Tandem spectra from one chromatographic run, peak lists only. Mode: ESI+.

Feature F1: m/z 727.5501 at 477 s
641.4747 [17]
685.4369 [615]
686.4413 [248]
687.4446 [52]
727.5497 [999]

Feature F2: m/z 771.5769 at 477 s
309.2688 [11]
310.2719 [10]
768.6005 [6]
769.5796 [12]
771.5765 [999]

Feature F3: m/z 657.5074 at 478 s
374.2589 [13]
531.3633 [7]
654.6597 [12]
655.5315 [6]
655.6660 [8]
657.5070 [999]

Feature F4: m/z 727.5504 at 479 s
685.4370 [663]
686.4398 [287]
687.4427 [71]
688.4459 [14]
727.5501 [999]

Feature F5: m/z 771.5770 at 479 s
309.2680 [5]
310.2716 [7]
768.6261 [8]
769.5841 [10]
771.5777 [999]

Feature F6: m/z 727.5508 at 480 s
685.4370 [947]
686.4407 [409]
687.4421 [112]
688.4449 [19]
727.5498 [999]

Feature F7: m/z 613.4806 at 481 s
123.0168 [9]
137.0319 [5]
239.0739 [6]
319.2170 [10]
334.2007 [6]
338.2098 [6]
487.3329 [10]
610.5026 [12]
611.3466 [7]
611.5202 [23]
613.4799 [999]

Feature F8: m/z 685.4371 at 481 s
683.5235 [196]
685.4368 [999]

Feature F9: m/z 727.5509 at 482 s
685.4374 [999]
686.4402 [414]
687.4433 [101]
727.5505 [618]

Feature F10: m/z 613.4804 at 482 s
105.0408 [5]
181.0650 [6]
210.1305 [5]
211.0776 [6]
235.1141 [5]
253.1247 [6]
375.2380 [6]
487.3347 [14]
610.3960 [6]
610.5123 [13]
611.3387 [6]
611.4579 [7]
611.5183 [16]
613.4806 [999]

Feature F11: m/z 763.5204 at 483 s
97.0475 [44]
100.0811 [31]
101.0420 [999]
102.0437 [50]
309.2692 [125]
310.2749 [38]
338.2175 [47]
727.5582 [23]
759.5773 [83]
760.5811 [320]
760.7147 [23]
761.5859 [125]

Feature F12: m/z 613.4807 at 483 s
319.2114 [8]
334.1945 [6]
349.1583 [5]
487.3322 [9]
610.5137 [8]
611.5103 [20]
613.4800 [999]

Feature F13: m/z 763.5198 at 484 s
97.0457 [21]
101.0419 [999]
102.0434 [62]
281.1408 [24]
309.2662 [95]
337.2072 [50]
338.2179 [35]
550.4442 [28]
727.5621 [23]
759.5767 [91]
760.5817 [382]
761.5848 [131]
761.7032 [46]

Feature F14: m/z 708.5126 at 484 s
398.2741 [222]
439.2008 [167]
495.2622 [698]
496.2683 [278]
497.2697 [67]
551.3264 [999]
552.3320 [342]
607.3909 [870]
608.3978 [388]
609.4008 [77]
663.4539 [564]
664.4557 [278]
676.5133 [88]
705.5449 [61]

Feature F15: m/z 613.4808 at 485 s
237.0962 [5]
487.3342 [12]
610.5117 [16]
611.5169 [26]
613.4796 [999]

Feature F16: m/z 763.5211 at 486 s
97.0473 [31]
101.0418 [999]
102.0445 [38]
309.2660 [52]
337.2092 [79]
338.2141 [107]
339.2155 [29]
727.5529 [21]
759.5774 [51]
760.5809 [298]
760.6954 [28]
760.7610 [23]
761.5856 [131]
761.7150 [39]

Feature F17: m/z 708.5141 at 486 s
297.2673 [77]
398.2752 [202]
434.2535 [100]
439.1981 [161]
495.2626 [727]
496.2662 [208]
551.3264 [999]
552.3283 [431]
607.3898 [904]
608.3923 [410]
663.4545 [736]
664.4602 [320]
665.4604 [90]
676.5001 [109]

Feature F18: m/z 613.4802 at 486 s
181.0616 [6]
237.0982 [5]
319.2133 [6]
335.2115 [7]
487.3358 [10]
610.5114 [17]
611.5051 [23]
613.4802 [999]

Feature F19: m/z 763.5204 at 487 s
101.0416 [999]
102.0462 [53]
276.2198 [53]
281.1393 [47]
309.2659 [97]
337.2097 [79]
338.2136 [126]
400.2676 [49]
476.4464 [48]
759.5808 [99]
760.5829 [483]
760.7026 [140]
761.5823 [207]
761.7040 [52]

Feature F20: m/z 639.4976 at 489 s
123.0915 [16]
237.0945 [21]
255.2183 [30]
283.2512 [74]
311.2868 [27]
513.3537 [18]
550.2814 [18]
619.2901 [12]
636.5203 [48]
636.6408 [16]
637.3063 [18]
637.5217 [33]
637.6270 [14]
639.4963 [999]

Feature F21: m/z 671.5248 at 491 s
276.2176 [69]
283.2498 [59]
311.2835 [67]
360.2430 [104]
364.3144 [82]
374.2629 [34]
380.2102 [32]
392.2334 [30]
400.2932 [93]
418.3647 [60]
640.5313 [73]
668.5505 [56]
669.5399 [87]
671.5234 [999]

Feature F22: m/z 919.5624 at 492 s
477.2625 [119]
506.2651 [119]
563.2630 [187]
578.2892 [489]
579.2905 [172]
591.2590 [163]
604.2709 [182]
609.2724 [115]
622.2800 [268]
623.2781 [149]
901.5536 [295]
902.5555 [262]
903.5583 [132]
919.5643 [999]

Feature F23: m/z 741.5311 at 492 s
398.2754 [13]
569.4473 [16]
593.2330 [26]
595.2269 [10]
653.2535 [25]
654.2577 [15]
655.2438 [18]
655.4916 [193]
656.4985 [92]
657.4929 [19]
702.5314 [13]
739.5583 [29]
739.6089 [11]
741.5303 [999]

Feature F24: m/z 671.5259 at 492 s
276.2175 [53]
283.2510 [75]
311.2838 [71]
360.2413 [122]
361.2475 [24]
364.3124 [73]
374.2590 [27]
380.2111 [60]
418.3632 [67]
640.5305 [63]
668.5493 [35]
668.6241 [33]
669.5455 [93]
671.5244 [999]

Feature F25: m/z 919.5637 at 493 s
491.2411 [106]
506.2641 [111]
536.2387 [101]
563.2645 [209]
564.2699 [96]
578.2870 [349]
579.2897 [126]
591.2606 [208]
592.2619 [99]
622.2778 [240]
623.2825 [131]
901.5539 [221]
902.5583 [221]
919.5644 [999]

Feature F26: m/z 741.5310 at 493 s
398.2797 [10]
400.2715 [14]
569.4531 [32]
593.2353 [20]
653.2567 [36]
654.2522 [16]
655.2526 [17]
655.4906 [185]
656.4964 [87]
657.5015 [22]
738.5715 [19]
738.7900 [11]
739.5688 [19]
741.5323 [999]

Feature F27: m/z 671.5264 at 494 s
283.2509 [70]
311.2829 [83]
360.2432 [192]
364.3151 [137]
374.2614 [51]
380.2106 [40]
400.2904 [30]
418.3619 [56]
419.3647 [34]
640.5262 [76]
668.5610 [65]
668.6224 [38]
669.5476 [68]
671.5220 [999]

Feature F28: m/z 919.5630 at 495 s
477.2607 [150]
506.2652 [151]
536.2394 [118]
563.2633 [216]
578.2881 [423]
579.2935 [168]
591.2600 [318]
592.2644 [134]
604.2657 [118]
622.2772 [281]
623.2831 [137]
901.5505 [271]
902.5530 [209]
919.5614 [999]

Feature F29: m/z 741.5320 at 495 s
569.4529 [14]
593.2309 [23]
653.2515 [43]
654.2581 [31]
655.4919 [169]
656.4951 [85]
657.4974 [16]
738.5088 [15]
738.6002 [27]
738.7763 [14]
739.5568 [24]
739.6327 [13]
739.6771 [13]
741.5308 [999]

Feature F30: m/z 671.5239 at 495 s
283.2503 [67]
311.2834 [96]
360.2446 [124]
364.3133 [122]
374.2591 [55]
380.2103 [98]
382.2096 [32]
400.2744 [29]
418.3619 [48]
640.5319 [35]
668.5652 [59]
669.5458 [102]
669.6254 [50]
671.5234 [999]

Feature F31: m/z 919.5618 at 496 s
477.2605 [140]
491.2401 [115]
506.2623 [146]
563.2643 [248]
578.2880 [444]
579.2931 [159]
591.2592 [399]
592.2622 [185]
604.2697 [150]
622.2795 [304]
623.2830 [164]
901.5513 [285]
902.5541 [201]
919.5624 [999]

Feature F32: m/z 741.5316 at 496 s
569.4495 [20]
570.4474 [10]
593.2379 [22]
653.2563 [35]
654.2533 [22]
655.2502 [13]
655.4927 [167]
656.4948 [81]
657.4960 [19]
738.5785 [12]
738.6247 [16]
739.4059 [12]
739.5827 [18]
741.5304 [999]

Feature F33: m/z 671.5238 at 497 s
283.2500 [66]
311.2862 [107]
360.2457 [139]
364.3131 [88]
374.2602 [68]
380.2121 [84]
382.2077 [40]
416.1893 [63]
418.3613 [56]
419.3695 [35]
668.5557 [73]
668.6243 [46]
669.5452 [154]
671.5222 [999]

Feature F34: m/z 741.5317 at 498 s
199.0363 [45]
375.2399 [61]
400.2770 [39]
420.2091 [33]
466.3067 [33]
593.2325 [71]
653.2590 [103]
654.2561 [72]
655.4919 [167]
656.4868 [84]
738.6010 [65]
739.5885 [41]
739.6537 [38]
741.5347 [999]

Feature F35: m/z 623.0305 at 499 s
289.9344 [81]
331.9430 [71]
393.9622 [139]
413.9689 [91]
415.9658 [76]
455.9842 [124]
457.9729 [80]
475.9854 [147]
477.9836 [368]
540.0031 [783]
541.0081 [119]
558.0129 [216]
559.0236 [57]
623.0288 [999]

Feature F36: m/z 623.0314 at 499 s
311.9389 [67]
331.9441 [100]
393.9642 [166]
413.9706 [145]
415.9664 [147]
455.9851 [211]
457.9798 [68]
475.9906 [206]
477.9870 [431]
478.9882 [61]
540.0034 [999]
541.0030 [135]
558.0153 [256]
623.0328 [934]

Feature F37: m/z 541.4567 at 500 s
181.0629 [31]
235.1165 [25]
237.0952 [25]
277.1281 [33]
283.2708 [28]
321.1275 [20]
479.2485 [20]
538.2569 [31]
539.2311 [24]
539.2838 [22]
539.3188 [23]
541.4572 [999]

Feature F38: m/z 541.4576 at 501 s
123.0159 [46]
179.0486 [31]
179.0839 [30]
193.0663 [31]
195.0797 [42]
235.1152 [42]
237.0969 [44]
293.1635 [28]
311.1362 [26]
311.2840 [30]
474.4665 [33]
539.3141 [31]
539.4547 [68]
541.4574 [999]

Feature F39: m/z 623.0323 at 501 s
287.9337 [45]
331.9435 [111]
351.9527 [72]
393.9651 [213]
413.9751 [124]
415.9634 [119]
455.9836 [192]
457.9877 [46]
475.9859 [146]
477.9874 [302]
478.9875 [50]
540.0036 [753]
558.0170 [262]
623.0311 [999]

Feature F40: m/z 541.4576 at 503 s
121.0379 [30]
123.0181 [35]
195.0801 [37]
209.0582 [31]
235.1124 [27]
237.0901 [27]
249.0960 [26]
251.1112 [54]
256.2484 [44]
295.1390 [43]
311.2772 [33]
332.1854 [26]
539.2834 [65]
541.4576 [999]

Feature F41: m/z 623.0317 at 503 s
331.9450 [77]
351.9513 [67]
373.9564 [61]
393.9630 [157]
413.9729 [107]
415.9694 [100]
455.9822 [157]
475.9888 [196]
477.9847 [300]
540.0048 [933]
541.0040 [95]
558.0154 [264]
621.4832 [60]
623.0320 [999]

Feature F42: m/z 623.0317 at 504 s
287.9355 [64]
331.9448 [130]
351.9510 [112]
393.9644 [244]
413.9707 [116]
415.9663 [168]
455.9815 [220]
457.9756 [67]
475.9926 [164]
477.9858 [430]
540.0052 [933]
541.0059 [99]
558.0147 [325]
623.0324 [999]

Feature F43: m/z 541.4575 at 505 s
137.0323 [27]
181.0629 [52]
195.0774 [31]
203.0884 [26]
208.0918 [29]
209.0591 [52]
237.0960 [60]
255.1097 [29]
295.1390 [41]
367.1963 [26]
474.4643 [41]
539.2855 [62]
541.4577 [999]

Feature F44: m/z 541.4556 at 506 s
123.0146 [41]
223.0809 [38]
237.0984 [47]
255.1073 [69]
267.1118 [36]
282.2732 [31]
309.1601 [42]
349.1908 [30]
409.2116 [49]
539.2692 [29]
539.3149 [72]
541.4567 [999]

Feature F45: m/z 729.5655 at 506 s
685.4383 [146]
686.4396 [120]
687.4345 [21]
690.4962 [15]
726.4583 [16]
726.6483 [21]
726.7191 [31]
726.7886 [17]
727.3873 [19]
727.4640 [53]
727.5600 [67]
727.6510 [26]
727.7026 [31]
729.5649 [999]

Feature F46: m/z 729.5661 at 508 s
209.0601 [12]
362.2182 [14]
685.4357 [160]
686.4401 [62]
687.4330 [18]
726.4603 [19]
726.5507 [20]
726.6190 [28]
726.7126 [18]
727.4592 [31]
727.5593 [34]
727.6203 [35]
727.7147 [14]
729.5648 [999]

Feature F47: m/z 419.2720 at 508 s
114.1008 [44]
163.0502 [35]
321.1285 [59]
417.2269 [75]
417.2562 [93]
419.2718 [999]

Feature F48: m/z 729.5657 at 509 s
365.1616 [16]
672.4707 [12]
685.4338 [138]
686.4415 [103]
687.4420 [35]
690.4882 [17]
726.4697 [30]
726.5980 [20]
726.6918 [21]
727.3964 [12]
727.4647 [39]
727.5668 [38]
727.7099 [35]
729.5663 [999]

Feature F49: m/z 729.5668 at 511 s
183.0456 [14]
400.2760 [14]
460.1852 [12]
685.4367 [155]
686.4417 [100]
687.4429 [17]
726.4653 [20]
726.5931 [15]
727.4637 [44]
727.5641 [22]
727.6171 [24]
727.6419 [26]
727.7141 [16]
729.5672 [999]

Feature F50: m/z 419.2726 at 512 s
109.0748 [41]
114.1005 [61]
291.1406 [37]
293.1349 [45]
321.1328 [47]
361.2258 [39]
417.2508 [69]
417.2903 [71]
419.2705 [999]

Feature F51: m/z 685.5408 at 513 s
116.0430 [27]
311.2817 [17]
312.2875 [23]
364.3132 [17]
374.2607 [123]
375.2606 [23]
418.3671 [21]
682.5640 [27]
682.6270 [26]
683.4418 [33]
683.5677 [29]
683.6315 [33]
683.7213 [14]
685.5386 [999]

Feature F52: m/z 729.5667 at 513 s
237.0968 [17]
685.4361 [170]
686.4372 [70]
687.4465 [33]
690.4819 [17]
726.4631 [32]
726.5830 [35]
726.6199 [29]
726.6964 [18]
727.4586 [36]
727.5350 [22]
727.5750 [30]
727.6469 [23]
729.5651 [999]

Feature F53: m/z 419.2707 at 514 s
123.0154 [66]
166.1012 [33]
279.1115 [37]
293.1225 [54]
361.2349 [33]
417.2632 [45]
419.2711 [999]

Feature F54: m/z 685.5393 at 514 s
116.0426 [11]
311.2878 [17]
312.2912 [13]
374.2588 [96]
375.2635 [13]
376.2559 [13]
418.3631 [12]
682.5789 [17]
682.6508 [12]
683.4348 [27]
683.5187 [13]
683.5545 [18]
683.6304 [14]
685.5402 [999]

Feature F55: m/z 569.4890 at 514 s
121.0356 [25]
123.0140 [42]
181.0627 [35]
197.0622 [26]
223.0774 [31]
291.1816 [999]
292.1850 [169]
295.1408 [31]
566.5663 [37]
566.6135 [33]
567.2750 [28]
567.3209 [33]
567.4783 [106]
569.4858 [121]

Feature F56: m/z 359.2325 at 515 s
225.0579 [52]
359.2313 [999]

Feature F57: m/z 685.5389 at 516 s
116.0436 [13]
311.2827 [16]
312.2850 [16]
374.2603 [98]
375.2578 [15]
559.3900 [13]
617.5024 [11]
682.5604 [19]
682.6282 [13]
683.4360 [21]
683.5211 [18]
683.5746 [20]
683.6260 [31]
685.5388 [999]

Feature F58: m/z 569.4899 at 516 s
123.0138 [33]
181.0638 [27]
193.0654 [34]
195.0804 [33]
235.1161 [28]
237.0938 [70]
267.1088 [32]
291.1807 [999]
292.1865 [255]
295.1378 [29]
502.4884 [26]
567.2755 [37]
567.4691 [115]
569.4859 [119]

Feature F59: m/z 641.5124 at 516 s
123.0161 [26]
150.0345 [28]
181.0641 [51]
197.0614 [26]
237.0949 [27]
255.2169 [32]
283.2529 [100]
295.0978 [26]
311.2844 [61]
334.2252 [44]
638.5253 [60]
639.4119 [176]
639.4969 [31]
641.5123 [999]

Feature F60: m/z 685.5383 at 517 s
105.0420 [10]
283.2524 [13]
311.2864 [9]
374.2610 [100]
375.2623 [22]
617.5114 [13]
682.5697 [19]
682.6347 [17]
682.7179 [10]
683.4375 [37]
683.5204 [11]
683.5710 [22]
683.6336 [30]
685.5394 [999]

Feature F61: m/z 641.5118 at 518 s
123.0170 [30]
164.0900 [27]
195.0794 [28]
250.2404 [19]
255.2197 [43]
283.2506 [99]
284.2569 [26]
309.2672 [23]
311.2817 [31]
432.3808 [31]
638.5522 [38]
639.4119 [94]
639.5101 [34]
641.5119 [999]

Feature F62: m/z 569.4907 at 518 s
123.0145 [41]
181.0593 [25]
195.0800 [33]
223.0777 [30]
251.1135 [26]
291.1816 [999]
292.1832 [182]
311.1363 [28]
323.1457 [26]
325.1500 [33]
566.6218 [30]
567.4778 [136]
567.5931 [33]
569.4871 [171]

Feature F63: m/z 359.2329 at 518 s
359.2326 [999]

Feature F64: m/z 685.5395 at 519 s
237.0979 [10]
311.2830 [27]
374.2584 [49]
375.2657 [13]
400.2778 [18]
617.5128 [25]
618.5260 [14]
682.5703 [20]
682.6331 [23]
682.7314 [15]
683.4351 [44]
683.5744 [33]
683.6187 [32]
685.5392 [999]

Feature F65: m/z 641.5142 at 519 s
171.0866 [19]
197.0577 [21]
209.0643 [20]
255.2202 [15]
283.2536 [70]
284.2620 [19]
311.2841 [49]
432.3815 [15]
515.3690 [16]
638.5449 [17]
639.3341 [15]
639.4059 [90]
639.5329 [37]
641.5120 [999]

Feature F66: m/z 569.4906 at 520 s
123.0141 [29]
142.0616 [29]
181.0638 [35]
195.0768 [30]
237.0970 [50]
284.2832 [28]
291.1805 [999]
292.1847 [142]
309.1230 [25]
309.1554 [31]
311.1357 [24]
567.2521 [29]
567.4734 [119]
569.4888 [156]

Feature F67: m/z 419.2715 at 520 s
105.0442 [44]
114.0989 [35]
123.0169 [63]
237.0948 [38]
293.1257 [38]
375.2026 [48]
417.2520 [42]
417.2925 [51]
419.2715 [999]

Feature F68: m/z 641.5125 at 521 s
179.0465 [13]
195.0780 [14]
209.0603 [11]
237.0937 [16]
255.2190 [30]
283.2545 [70]
311.2864 [22]
323.1379 [13]
414.3734 [16]
515.3664 [20]
638.5502 [18]
639.4111 [80]
639.5446 [24]
641.5132 [999]

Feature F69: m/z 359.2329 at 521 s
359.2320 [999]

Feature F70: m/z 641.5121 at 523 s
193.0656 [15]
209.0589 [10]
255.2172 [20]
283.2520 [34]
295.1385 [21]
311.2893 [22]
325.1542 [10]
432.3728 [14]
638.5370 [26]
639.4066 [65]
639.5235 [30]
641.5120 [999]

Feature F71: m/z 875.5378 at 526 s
476.2530 [154]
491.1996 [166]
492.2127 [650]
493.2117 [252]
503.2409 [845]
504.2455 [726]
505.2502 [131]
520.2416 [123]
534.2628 [110]
565.2442 [173]
578.2515 [251]
607.2581 [167]
858.5263 [149]
875.5373 [999]

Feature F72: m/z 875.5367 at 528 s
476.2578 [145]
491.2024 [186]
492.2112 [621]
493.2170 [241]
503.2406 [951]
504.2470 [753]
505.2515 [286]
520.2466 [142]
534.2576 [142]
565.2380 [130]
578.2502 [274]
607.2560 [184]
858.5322 [130]
875.5359 [999]

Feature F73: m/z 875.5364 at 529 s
476.2572 [103]
491.2068 [228]
492.2131 [743]
493.2198 [172]
503.2414 [963]
504.2489 [605]
505.2472 [183]
520.2433 [145]
534.2567 [98]
565.2441 [189]
578.2487 [230]
579.2549 [130]
858.5214 [116]
875.5344 [999]

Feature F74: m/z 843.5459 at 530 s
503.2416 [453]
504.2461 [149]
505.2424 [27]
521.2537 [126]
522.2590 [26]
564.2273 [28]
565.2436 [999]
566.2474 [428]
567.2510 [97]
609.2657 [26]
841.6506 [25]
843.5457 [126]

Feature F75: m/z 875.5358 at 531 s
476.2502 [71]
491.2028 [215]
492.2120 [387]
493.2121 [146]
503.2418 [999]
504.2450 [467]
505.2506 [103]
520.2394 [79]
578.2490 [143]
607.2561 [86]
633.2684 [76]
857.5290 [74]
858.5325 [97]
875.5369 [819]

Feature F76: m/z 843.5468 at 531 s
503.2429 [393]
504.2466 [161]
505.2369 [21]
521.2508 [91]
522.2640 [27]
564.2384 [34]
565.2429 [999]
566.2469 [397]
567.2500 [53]
609.2805 [23]
843.5444 [158]

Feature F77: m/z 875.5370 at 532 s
476.2551 [98]
491.2085 [110]
492.2090 [434]
493.2129 [186]
503.2403 [999]
504.2469 [579]
505.2519 [149]
520.2462 [80]
565.2458 [65]
578.2516 [105]
607.2590 [87]
633.2749 [73]
857.5296 [83]
875.5342 [636]

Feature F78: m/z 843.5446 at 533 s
492.2128 [21]
503.2419 [542]
504.2425 [175]
521.2502 [120]
522.2503 [40]
564.2324 [21]
565.2433 [999]
566.2464 [381]
567.2508 [90]
609.2654 [21]
841.6254 [23]
843.5472 [141]

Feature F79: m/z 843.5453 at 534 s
503.2415 [548]
504.2450 [204]
505.2535 [41]
521.2509 [98]
522.2538 [37]
564.2358 [31]
565.2432 [999]
566.2473 [478]
567.2483 [114]
609.2728 [42]
843.5440 [197]

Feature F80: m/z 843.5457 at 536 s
503.2426 [512]
504.2458 [172]
505.2487 [32]
521.2549 [90]
522.2533 [23]
564.2374 [28]
565.2428 [999]
566.2447 [369]
567.2466 [92]
843.5453 [141]

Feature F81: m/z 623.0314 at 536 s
289.9294 [46]
331.9424 [85]
351.9514 [83]
393.9663 [187]
413.9731 [99]
415.9633 [100]
455.9837 [180]
457.9772 [84]
475.9889 [185]
477.9855 [382]
540.0052 [806]
541.0072 [127]
558.0153 [315]
623.0324 [999]

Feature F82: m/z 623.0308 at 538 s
331.9449 [170]
352.9398 [63]
393.9629 [195]
413.9721 [135]
415.9653 [122]
455.9873 [115]
457.9792 [77]
475.9901 [148]
477.9874 [346]
540.0033 [898]
558.0138 [278]
620.5708 [63]
620.6309 [75]
623.0322 [999]

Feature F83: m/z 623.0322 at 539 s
329.9478 [70]
331.9438 [105]
393.9652 [223]
395.9618 [88]
413.9719 [189]
415.9644 [108]
455.9840 [142]
475.9889 [198]
477.9865 [298]
540.0042 [936]
541.0098 [118]
558.0135 [387]
620.6296 [73]
623.0328 [999]

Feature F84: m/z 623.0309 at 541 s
291.9283 [62]
331.9439 [111]
351.9536 [101]
388.3527 [84]
393.9661 [216]
413.9751 [103]
415.9658 [149]
455.9860 [222]
475.9930 [200]
477.9856 [358]
540.0029 [863]
541.0057 [130]
558.0163 [334]
623.0317 [999]

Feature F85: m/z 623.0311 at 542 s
269.9226 [58]
289.9314 [68]
331.9434 [112]
351.9491 [74]
393.9637 [157]
413.9708 [100]
415.9659 [53]
455.9866 [157]
475.9876 [204]
477.9855 [281]
540.0038 [822]
541.0059 [139]
558.0151 [236]
623.0293 [999]

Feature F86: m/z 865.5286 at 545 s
499.2372 [33]
543.2346 [58]
587.2251 [999]
588.2264 [325]
589.2343 [96]
605.2367 [80]
606.2339 [30]
628.2481 [21]
865.5262 [303]

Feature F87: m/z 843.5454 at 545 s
503.2414 [501]
504.2450 [160]
505.2442 [31]
521.2512 [91]
522.2540 [33]
564.2341 [30]
565.2434 [999]
566.2466 [378]
567.2468 [73]
843.5485 [103]

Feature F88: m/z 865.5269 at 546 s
499.2411 [50]
543.2288 [39]
544.2338 [24]
587.2266 [999]
588.2278 [360]
589.2312 [66]
605.2383 [74]
606.2366 [41]
865.5292 [225]

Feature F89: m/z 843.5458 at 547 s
503.2414 [458]
504.2457 [150]
505.2474 [38]
521.2531 [118]
522.2577 [44]
564.2354 [22]
565.2435 [999]
566.2465 [403]
567.2480 [81]
843.5445 [130]

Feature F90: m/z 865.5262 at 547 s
499.2428 [61]
532.2057 [30]
543.2335 [46]
544.2446 [24]
587.1382 [22]
587.2254 [999]
588.2303 [437]
589.2380 [86]
605.2360 [74]
606.2340 [28]
863.4816 [20]
865.5281 [351]

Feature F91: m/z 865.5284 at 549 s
209.0591 [28]
411.1900 [30]
499.2424 [84]
500.2459 [36]
506.2546 [28]
543.2466 [33]
587.2263 [999]
588.2275 [440]
589.2029 [60]
589.2423 [57]
605.2331 [116]
606.2460 [41]
865.5295 [341]

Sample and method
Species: Lyngbya sp.
Instrument: impact HD
Extract: dichloromethane-methanol (2:1)
Setting: Puerto Rico
Material: cyanobacterial biomass
Study: Moorena bouillonii extracts
Tags: Cyanobacterium, Moorena bouillonii
